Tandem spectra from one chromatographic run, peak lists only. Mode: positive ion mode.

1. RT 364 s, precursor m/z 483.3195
{"masses": [149.1004, 478.2191, 189.1308, 460.2064, 467.2058, 481.2986, 333.2450, 409.3492, 121.1090, 147.1211, 299.1411, 199.9937, 159.1234, 203.1464, 209.1207, 95.0906, 149.1374, 461.2127, 181.9815, 253.1941, 479.2146, 173.1367],
 "heights": [999, 483, 422, 295, 227, 186, 181, 153, 143, 141, 116, 114, 113, 102, 100, 95, 93, 92, 91, 88, 88, 78]}

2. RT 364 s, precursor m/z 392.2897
{"masses": [85.0339, 183.0690, 333.2054, 144.1065, 133.1050, 119.0899, 105.0741, 355.2677, 147.1222, 145.1065, 91.0590, 95.0909, 93.0767, 147.0848, 309.2622, 203.1820, 151.0795, 107.0898, 133.0697, 189.1671, 121.1064, 129.0807],
 "heights": [999, 211, 204, 191, 149, 136, 90, 90, 90, 77, 72, 72, 68, 67, 63, 62, 56, 56, 55, 55, 55, 51]}

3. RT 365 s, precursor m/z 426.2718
{"masses": [285.2465, 286.2482, 159.1216, 149.1003, 123.0479, 151.0811, 109.1044, 149.1354, 411.3263, 119.0901, 189.1330, 191.1072, 155.0163, 123.1238, 135.0878, 107.0931, 145.1045, 133.1062, 95.0913, 187.1504, 254.2508, 213.1625],
 "heights": [999, 182, 159, 138, 130, 126, 106, 98, 97, 79, 75, 69, 69, 64, 64, 64, 63, 62, 61, 60, 56, 56]}

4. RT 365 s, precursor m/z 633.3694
{"masses": [85.0342, 130.0918, 144.1066, 411.2545, 274.1150, 164.0418, 122.0318, 563.3735, 183.0705, 131.0917, 456.3151, 119.0899, 130.0544, 472.3414, 148.1005, 145.1062, 133.1046, 117.0756, 504.3202, 91.0595, 412.2576, 129.0745],
 "heights": [999, 873, 809, 760, 500, 418, 396, 348, 312, 309, 300, 280, 261, 251, 250, 249, 231, 229, 220, 214, 208, 196]}

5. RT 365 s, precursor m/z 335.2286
{"masses": [151.0796, 191.1122, 152.0852, 205.1273, 147.1234, 149.1361, 123.0844, 195.1410, 177.0959],
 "heights": [999, 146, 146, 42, 38, 33, 32, 32, 30]}

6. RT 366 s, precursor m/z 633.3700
{"masses": [85.0342, 130.0912, 144.1058, 274.1151, 411.2555, 131.0905, 563.3795, 122.0316, 164.0419, 504.3172, 119.0903, 145.1056, 145.0659, 117.0749, 456.3122, 243.1470, 472.3440, 171.1199, 107.0911, 81.0764, 105.0749, 93.0763],
 "heights": [999, 962, 836, 572, 493, 471, 427, 415, 313, 298, 266, 259, 249, 236, 225, 220, 210, 207, 201, 197, 197, 196]}

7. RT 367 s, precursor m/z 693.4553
{"masses": [621.4172, 622.4202, 131.0743, 623.4242, 132.0788, 691.4242],
 "heights": [999, 319, 78, 59, 57, 55]}

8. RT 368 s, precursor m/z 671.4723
{"masses": [131.0746, 103.0809, 132.0778, 189.1183, 117.0960, 175.1377, 669.4340, 335.2234],
 "heights": [999, 193, 100, 93, 78, 72, 43, 32]}

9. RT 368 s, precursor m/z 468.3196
{"masses": [184.0778, 104.1118, 351.2535, 95.0892, 125.0018, 285.2466, 133.1061, 141.0216, 86.1027, 109.1092, 147.1250, 161.1371, 185.0778, 450.3002, 175.1522, 105.0747, 432.2701, 146.1055, 413.3134, 135.1205, 163.1539, 415.3236],
 "heights": [999, 224, 172, 73, 72, 67, 64, 62, 58, 52, 51, 49, 49, 48, 47, 46, 45, 45, 43, 41, 37, 36]}

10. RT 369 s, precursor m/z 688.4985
{"masses": [131.0751, 621.4175, 103.0811, 189.1155, 117.0962, 175.1370, 305.1989, 132.0779, 247.1571],
 "heights": [999, 243, 121, 116, 78, 78, 68, 67, 55]}

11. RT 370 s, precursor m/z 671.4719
{"masses": [131.0748, 103.0794, 117.0948, 175.1363, 668.4753, 189.1137, 357.2861, 132.0778, 335.2180, 247.1593, 500.3775, 362.2670],
 "heights": [999, 150, 116, 72, 57, 56, 51, 49, 42, 31, 31, 30]}

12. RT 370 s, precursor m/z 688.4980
{"masses": [131.0755, 621.4207, 189.1181, 103.0810, 175.1388, 117.0972, 132.0780, 357.2821, 247.1577, 358.2835],
 "heights": [999, 269, 163, 144, 91, 64, 57, 52, 41, 30]}

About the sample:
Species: Mus musculus
MS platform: impact
Study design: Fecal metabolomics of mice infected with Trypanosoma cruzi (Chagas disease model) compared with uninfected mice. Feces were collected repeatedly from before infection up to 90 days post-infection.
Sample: method: LC-MS C18 positive ESI, maXis Impact; treatment: Trypanosoma cruzi infection (CL+Luc); infection phase: post; health: Chagas disease (infected); latitude and longitude as deposited: 32.84 N, 117.26 W; extract: 50% methanol; time: day 7 post-infection; material: feces
